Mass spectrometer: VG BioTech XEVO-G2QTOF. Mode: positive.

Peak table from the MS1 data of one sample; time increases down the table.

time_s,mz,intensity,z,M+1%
656,411.223,1.6e2,-,-
656,373.267,1.5e2,-,-
656,233.153,1.5e2,-,-
656,527.433,1.4e2,-,-
656,411.199,1.3e2,-,-
656,416.287,1.2e2,-,-
656,81.069,1.2e2,-,-
656,158.151,1.1e2,-,-
656,547.361,3.7e2,-,-
656,333.302,3.4e2,-,-
656,615.402,2.5e2,-,-
656,114.091,1.8e2,-,-
656,518.366,1.4e2,-,-
656,510.416,1.3e2,-,-
657,617.425,4.0e2,-,-
657,279.227,3.7e2,-,-
657,616.425,2.8e2,-,-
657,235.176,2.7e2,-,-
657,635.422,2.5e2,-,-
657,614.489,2.3e2,1,46
657,466.408,1.4e2,-,-
657,600.424,1.4e2,-,-
657,207.139,1.2e2,-,-
657,297.243,4.2e2,-,-
657,321.216,3.0e2,-,-
657,110.520,1.9e2,-,-
657,109.100,1.8e2,-,-
657,394.350,1.7e2,-,-
657,137.095,1.5e2,-,-
657,299.200,1.3e2,-,-
657,422.393,1.1e2,-,-
657,382.253,1.0e2,-,-
658,591.374,2.5e2,-,-
658,549.164,2.5e2,-,-
658,438.371,1.9e2,-,-
658,445.363,1.6e2,-,-
658,269.271,1.2e2,-,-
659,461.313,1.5e2,-,-
659,702.546,1.5e2,-,-
659,271.201,1.4e2,-,-
